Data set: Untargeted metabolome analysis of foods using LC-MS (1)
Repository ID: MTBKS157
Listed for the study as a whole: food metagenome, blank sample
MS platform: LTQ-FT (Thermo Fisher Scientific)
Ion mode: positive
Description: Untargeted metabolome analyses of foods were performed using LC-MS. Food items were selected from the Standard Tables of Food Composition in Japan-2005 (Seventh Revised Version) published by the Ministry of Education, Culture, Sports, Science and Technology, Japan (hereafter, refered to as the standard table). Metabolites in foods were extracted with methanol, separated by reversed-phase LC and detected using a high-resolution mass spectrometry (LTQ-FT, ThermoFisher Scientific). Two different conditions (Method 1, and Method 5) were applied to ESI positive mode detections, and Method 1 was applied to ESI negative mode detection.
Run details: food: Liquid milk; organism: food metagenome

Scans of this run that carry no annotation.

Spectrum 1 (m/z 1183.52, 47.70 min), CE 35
strong (>30%): 1148.979 512.332 1150.108 855.241 968.690 1132.919 977.047 1166.875 1156.112
medium (5-30%): 978.911 1162.898 981.272 810.490 391.932 863.996 1095.557 788.142 730.315 426.940 1166.031 804.944 843.299 534.305

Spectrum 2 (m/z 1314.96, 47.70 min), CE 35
strong (>30%): 1296.031
medium (5-30%): 1083.555 1287.125 1171.050 1133.817 1238.250 1084.613 1256.092 981.233 1294.079 1263.900 1297.193 1152.978 1220.713 1079.972 992.896 1280.068
weak (<5%): 536.516 1034.809 1041.992 1094.471 1234.998 1168.348 1087.891 1276.571 1113.234 1228.993

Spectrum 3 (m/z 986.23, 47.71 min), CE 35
strong (>30%): 965.305 969.412 967.761
medium (5-30%): 956.609 963.862 918.125 941.663 939.822 970.474 856.062 903.015 867.932 742.929 804.590 953.169 754.477 948.041 938.280 825.510 946.464 921.348 822.470 957.694 973.636 962.883 898.998 955.683 725.548

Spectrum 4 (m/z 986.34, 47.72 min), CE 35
strong (>30%): 965.402 969.369 959.384 967.730
medium (5-30%): 754.426 942.552 961.185 792.072 914.906 950.236 941.578 966.195 972.085 963.082 742.675 923.790 825.464 957.117 826.233 957.931 903.501 743.521 710.117 924.735 576.938 897.344 854.046 964.150

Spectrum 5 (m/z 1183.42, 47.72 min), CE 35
strong (>30%): 1066.166 923.145 1134.436 1095.689 1136.782 1083.484 666.938 1078.538 691.554 925.577
medium (5-30%): 1151.600 1130.596 1161.953 626.284 1129.621 1131.729 1152.781 898.903 783.727 955.553 643.602 734.711 901.436

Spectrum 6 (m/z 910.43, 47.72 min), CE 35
strong (>30%): 882.429 890.246 856.123 410.367 893.466
medium (5-30%): 643.479 803.395 742.469 748.394 495.255 561.202 579.547 864.672 768.396 665.361 556.339 633.014 894.785 861.332 871.387 367.129 430.078 683.202 674.185 792.541 692.721 888.666 767.061

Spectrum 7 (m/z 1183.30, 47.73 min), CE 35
strong (>30%): 1080.252 1160.123 1095.321 1105.841 1151.765 1041.328 1083.648 786.325
medium (5-30%): 450.384 1047.432 640.017 739.433 1118.092 649.273 585.463 1152.440 532.808 864.468 390.907 1127.175 1071.065 897.562 1165.162 503.134 625.458 1118.960 899.796 1099.703

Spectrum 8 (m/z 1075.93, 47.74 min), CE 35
strong (>30%): 989.148 1063.712 865.718 673.144 450.110 834.802 783.458
medium (5-30%): 792.035 947.617 983.256 831.584 975.743 962.951 585.375 338.413 884.848
weak (<5%): 1058.449

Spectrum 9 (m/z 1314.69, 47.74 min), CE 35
strong (>30%): 1289.933 1296.603 1300.443 1201.515 1226.886
medium (5-30%): 836.550 629.560 1238.452

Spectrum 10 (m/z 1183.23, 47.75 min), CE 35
strong (>30%): 973.005 1066.542 1169.270 1156.238 1142.108 1166.786 966.179 863.668 976.444 731.968 689.288 1164.403 1131.694 899.893 481.470 1099.516 1115.523 789.386
medium (5-30%): 762.905 1038.300 577.176 1136.841 830.622 807.480 825.684 1148.559 694.554 1169.909

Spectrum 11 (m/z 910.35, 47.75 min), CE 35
strong (>30%): 888.384 811.710 852.624 696.382 622.450 892.576 707.607 585.272 893.789 781.034
medium (5-30%): 839.610 732.475 794.100 891.968 410.214 684.423 878.891 665.293 534.549 536.496 768.562 581.670 453.527 777.873 594.407 698.866 895.279 805.505

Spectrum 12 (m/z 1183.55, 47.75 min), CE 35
strong (>30%): 1152.361 987.280 1063.451
medium (5-30%): 1061.381 1165.920 1153.827 1092.529 653.454 879.667 742.527 1155.964 783.275
weak (<5%): 1077.600 819.705 1121.440 1043.969 664.460

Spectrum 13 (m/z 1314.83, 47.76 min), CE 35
strong (>30%): 1288.851 1259.757 1104.980 1295.880 1097.670 1242.129
medium (5-30%): 1237.624 837.375 1094.738 1200.700 1309.113 1266.131 1038.573 858.507
weak (<5%): 1179.049

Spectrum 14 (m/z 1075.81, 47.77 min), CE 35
strong (>30%): 937.247 1057.415 962.250 1002.824 963.354 1061.095 854.568 966.365
medium (5-30%): 1059.664 1047.709 477.975 1013.496 1058.279 1030.577 638.110 1067.140 815.514 958.212 1027.767 775.780 1031.770 654.118 555.999 1040.748 364.241 899.011 1065.423 850.960

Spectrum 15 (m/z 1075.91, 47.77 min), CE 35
strong (>30%): 1039.345 848.355 1041.924 1051.466 1059.731 1047.326 864.573 1057.897 1061.707 663.436 888.302 752.606 1053.526 1052.216 978.847 977.764 945.730 690.372 1057.232 1020.370 889.616 890.224 1058.748
medium (5-30%): 1050.189 759.940 792.511 832.551 870.637

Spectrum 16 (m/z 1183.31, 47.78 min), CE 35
strong (>30%): 1167.645 1150.423 1015.005 1012.756 1083.870 828.624
medium (5-30%): 476.921 1068.822 555.584 743.639 1133.386 729.664 1078.362 742.024 1130.809 412.808 398.238 429.426 1055.447 1158.726 1045.707 1096.101 1165.429 1155.851 707.722 1009.616 921.579 399.156

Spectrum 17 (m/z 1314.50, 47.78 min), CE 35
strong (>30%): 1142.739 628.582 1248.854 534.393 887.459 945.797 1203.856 826.658 1028.303 1184.809 1285.858 1269.680 1132.130 928.623 660.150 1104.142
medium (5-30%): 1182.362 1149.774 899.600 977.661 1127.431 1249.657 542.306 1143.428 837.455 1007.535 944.772 1153.217

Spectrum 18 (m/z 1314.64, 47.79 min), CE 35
strong (>30%): 1296.059 1211.297 898.713
medium (5-30%): 1275.268 1289.139 1259.198 1198.116 1249.716 1196.473 910.974 990.334 1297.633 654.388 1289.815 1094.801 1131.174 607.048 951.379 1296.794 530.219
weak (<5%): 933.868 1177.446 1179.158 1278.731 1221.012 996.097 1266.087 1202.962

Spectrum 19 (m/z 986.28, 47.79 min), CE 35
strong (>30%): 957.790 944.599 967.416 965.264 898.450 941.654 884.148 792.495 849.442 943.154 924.478 870.441 968.499 951.872 895.576 866.240 904.043 937.340 930.476 886.636 682.384 971.266
medium (5-30%): 576.776 743.236 881.835 865.518 962.957 825.575

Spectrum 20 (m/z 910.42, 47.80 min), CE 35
strong (>30%): 880.507 754.161 899.007 303.065 548.221 516.962 584.416 867.683 845.580 685.430 892.621 865.322 725.582
medium (5-30%): 615.833 683.647 888.774 342.213 383.205 806.453 711.915 585.034 750.342

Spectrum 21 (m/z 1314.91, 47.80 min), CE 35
strong (>30%): 1294.131 1083.870 1302.021 1296.122 1285.680 690.478
medium (5-30%): 1158.883 553.965 821.134 783.436 637.275 545.223 922.621 1266.975 1298.177 1226.813 903.890 1264.641 855.647 1152.036 763.385
weak (<5%): 1152.677 814.820 1301.246

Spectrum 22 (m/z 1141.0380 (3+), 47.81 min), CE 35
strong (>30%): 1944.167 1988.581 1916.984 1925.422 1974.333
medium (5-30%): 1977.119 1965.067 1899.488 1940.309 1812.828 1956.421 1997.658 1992.624 1919.173 1947.599 1958.133 1952.254 1930.105 1928.156 1960.482 1971.587 1633.060 1976.487 1969.831 703.853 1998.584 1985.052 1993.713

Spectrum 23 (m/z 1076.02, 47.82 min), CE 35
strong (>30%): 1056.609 1058.583 983.746 1057.648 961.638 931.852 842.528 1054.727 639.512 405.731
medium (5-30%): 1034.127 1061.087 590.580 1048.836 771.464 364.388 566.539 1046.703 845.905 1014.589 1042.036 629.138 861.640 1031.602 862.669 690.615 737.489 1033.089

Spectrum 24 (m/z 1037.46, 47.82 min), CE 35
strong (>30%): 1008.635
medium (5-30%): 1009.744 1019.015 1019.972 964.306 907.594 923.466 975.085 1007.504 878.176 906.614 993.062
weak (<5%): 895.307 690.660 539.254 915.428 773.586 728.737 909.394 908.418 1001.922 414.395 966.907 490.097

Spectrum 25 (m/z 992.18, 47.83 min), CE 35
strong (>30%): 974.451 972.878 955.329 973.562 964.030 864.273 808.898 944.401 742.942 898.259 966.448 969.378 492.309
medium (5-30%): 859.738 904.209 733.794 938.482 958.474 866.811 716.061 899.934 922.660 905.083 967.808 493.219 819.130 901.297 968.540

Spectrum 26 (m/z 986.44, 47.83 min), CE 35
strong (>30%): 969.693 957.323 956.265 958.503
medium (5-30%): 968.159 900.577 941.810 917.639 942.868 856.555 937.460 864.654 820.516 965.856 966.839 886.390 548.370 936.200 849.287 916.779 669.695 743.759 754.392 845.697 881.935 977.196 770.636 899.760

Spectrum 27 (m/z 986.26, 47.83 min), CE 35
strong (>30%): 929.349 900.682 957.586 965.685 851.483 788.199 719.443 950.399 969.337
medium (5-30%): 966.344 943.873 544.582 968.620 743.368 633.074 772.751 783.069 958.528 971.636 815.223 886.733 859.409 647.385 711.432 826.972 918.778 720.606 923.415

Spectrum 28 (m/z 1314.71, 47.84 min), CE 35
strong (>30%): 1296.064 1288.667 1240.688 1292.730 977.816
medium (5-30%): 868.137 808.831 1006.860 1098.731 1172.771 562.253 1034.567 1085.488 797.529 1069.445 1215.428 1104.850

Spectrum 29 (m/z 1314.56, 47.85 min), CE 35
strong (>30%): 1217.854 1282.305 1258.722 1055.301 1083.716 1293.944 1170.416 1286.164 1271.817 1299.623
medium (5-30%): 1198.804 1006.280 946.365 1020.729 1259.853 1287.731 830.857 1022.757 865.327 920.839 1094.681 861.331 1213.954 720.506 943.560 441.518 1106.271 1152.767

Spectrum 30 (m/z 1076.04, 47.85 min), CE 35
strong (>30%): 875.080 1018.089 1040.428 1060.621 492.463 517.494
medium (5-30%): 1048.772 791.694 433.430 673.804 538.214 521.802 1041.596 452.250 984.593 1058.644 575.221

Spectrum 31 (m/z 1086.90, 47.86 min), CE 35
strong (>30%): 1065.347 623.675 510.345 1010.930 425.337
medium (5-30%): 1005.475 857.518 1068.591 1069.402 548.334 993.616 701.832 1016.784

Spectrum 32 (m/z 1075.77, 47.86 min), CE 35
strong (>30%): 707.219 982.791 863.103 731.986 1048.697 869.104 1013.991 583.400 1059.610 898.782 1003.523
medium (5-30%): 783.568 476.955 1062.621 436.428 691.509 1027.838 811.284 927.753 864.424 950.417 655.071 1041.960 646.492 491.849 856.622 784.625 776.420

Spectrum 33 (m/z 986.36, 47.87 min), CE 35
strong (>30%): 957.724 918.003 967.815 965.665 956.321 948.605 937.293 868.596 602.293 640.273 958.796 653.964 725.098
medium (5-30%): 889.966 949.613 886.525 754.652 974.044 940.556 574.552 759.033 901.877 792.561 685.192 527.429 864.333 742.829 731.408

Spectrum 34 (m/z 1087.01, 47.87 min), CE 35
strong (>30%): 1014.711 827.451 1021.189 661.724 963.659 972.482 939.776 995.550 807.013 1004.217
medium (5-30%): 550.356 1063.431 908.672 1050.095 999.280 598.476 930.325 1068.856 848.540 710.223 1022.600 613.669 841.407 973.919 956.807 831.995 932.537 1031.643

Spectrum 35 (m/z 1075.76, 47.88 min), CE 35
strong (>30%): 958.015 1058.062 1013.805 962.068 511.352 436.140 682.468 879.170 911.231 620.663 920.483 928.344
medium (5-30%): 395.479 728.309 707.981 1031.404 784.532 538.321 313.341 1047.802 575.463 736.238 927.350 814.498 962.733 612.708

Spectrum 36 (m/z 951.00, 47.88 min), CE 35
strong (>30%): 886.198 885.466 893.027 492.442 844.132 922.180 829.439 892.079 838.228 657.298 895.844 844.862 853.252 842.890 888.917 933.342 924.334 862.038 907.974 681.732 928.277 493.203 911.996
medium (5-30%): 633.103 873.917 548.132 868.359 919.979

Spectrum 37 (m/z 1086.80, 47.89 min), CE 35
strong (>30%): 1011.189 1068.640 874.960 1050.919 689.897
medium (5-30%): 961.452 1012.097 758.195 766.163 729.026 684.058

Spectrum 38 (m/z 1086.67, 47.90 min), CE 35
strong (>30%): 990.812 870.613 843.510 980.647 776.551 1038.673 972.980 1068.524
medium (5-30%): 606.573 541.995 831.742 904.085 688.455 986.109

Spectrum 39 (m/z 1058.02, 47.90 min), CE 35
strong (>30%): 866.834 1008.436 902.835 942.654 1005.360 589.465 898.598 943.537 845.904 1021.612 1029.596 986.452 767.344 1039.561 1030.979 620.381 944.889 813.671 622.588 570.516 538.345 1042.063 904.628 435.246 928.657 504.377 684.001 615.453

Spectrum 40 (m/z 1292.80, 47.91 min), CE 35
strong (>30%): 1271.657 1217.437 826.956 989.252 1054.902 1094.813 1272.542 966.873 1275.438 1039.414
medium (5-30%): 985.095 1239.141 1261.898 1152.839 1159.612 395.803 1277.094 1081.635 1273.506 1247.083 867.309 1258.226 1227.926 438.925 1179.855
weak (<5%): 585.268

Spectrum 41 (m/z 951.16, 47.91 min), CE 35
strong (>30%): 905.930 928.595 935.362 911.145 864.620 902.131 892.926 852.670 887.536 918.763 804.394 842.003 818.207 803.539 871.806 492.351
medium (5-30%): 906.877 830.406 922.844 668.130 907.885 916.936 791.490 483.275 934.034 805.556 481.385 494.333

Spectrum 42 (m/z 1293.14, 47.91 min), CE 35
strong (>30%): 1269.786 1230.453 1271.808 1045.609 1120.566 1010.505 993.382 1094.731
medium (5-30%): 1248.636 927.350 1243.054 886.787 1058.783 1055.675 488.287 1241.063 555.605 1020.903
weak (<5%): 1206.866

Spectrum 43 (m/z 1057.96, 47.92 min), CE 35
strong (>30%): 991.961 795.831 625.769 976.109 921.147 884.745 1023.011 944.184 1040.680
medium (5-30%): 854.859 875.312 892.651 650.500 847.491 1011.900 830.328 1029.686 455.555 1013.432 814.376 739.548 679.174 663.636 738.362 831.459

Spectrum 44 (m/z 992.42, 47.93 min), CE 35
strong (>30%): 934.756 952.869 878.986 971.987 957.193 973.537 918.439 493.369 946.761 950.557 955.117 974.607 958.433 887.437 807.116 966.577 921.458 884.449 895.013 920.411 759.867 804.229 922.772 850.101 961.319 899.203 899.918 889.091

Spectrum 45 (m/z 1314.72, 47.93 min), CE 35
strong (>30%): 1297.566 1078.971 912.046 1236.325 1088.118
medium (5-30%): 1140.780 538.514 1214.301

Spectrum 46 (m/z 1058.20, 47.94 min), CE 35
strong (>30%): 1019.632 1041.130 1039.606 1043.327
medium (5-30%): 927.556 987.025 1022.173 952.824 849.960 1029.046 648.897 908.419 761.223 930.687 870.659 1013.305 755.433 924.772 1030.795 505.444 1029.727 848.760 812.342 928.354 990.683 982.476 310.195 315.214

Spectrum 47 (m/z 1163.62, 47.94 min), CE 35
strong (>30%): 1097.457 677.389 756.364 978.755 1145.530 491.377
medium (5-30%): 557.607 1030.189 1129.724 984.620

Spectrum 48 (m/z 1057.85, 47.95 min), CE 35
strong (>30%): 934.463 700.899 928.000 667.449 941.705 861.696 1039.351 961.792 949.511 960.523
medium (5-30%): 992.602 915.936 757.371 1023.352 1033.041 747.773 707.537 944.448 437.280 887.460 595.646 1021.582 488.875 455.554 984.233 830.556 855.241 464.300

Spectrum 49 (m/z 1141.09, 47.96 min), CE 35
strong (>30%): 1114.828 1091.039 982.983 1126.229 639.452 999.667 464.284 720.033 929.813 1122.760 979.959 858.569 1041.721 1082.668
medium (5-30%): 586.157 752.504 1080.566 467.291 1033.563 1054.739 611.708 422.848 1065.990 638.150 970.681 1057.601 901.593 1112.613

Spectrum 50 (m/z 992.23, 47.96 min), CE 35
strong (>30%): 956.832 884.599 972.216 887.832 904.111 937.411 961.635 958.985 966.679 943.841 974.027 964.238 818.752 921.812 894.129 962.675 970.565 492.387 912.726 889.703
medium (5-30%): 815.171 865.692 772.235 975.703 906.056 896.712 976.594 900.631

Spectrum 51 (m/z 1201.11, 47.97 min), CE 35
strong (>30%): 1145.972
medium (5-30%): 1016.545 1123.129 645.442 849.939 1182.358 1071.897 744.517 1090.733 1102.687 1164.998 995.644 822.504
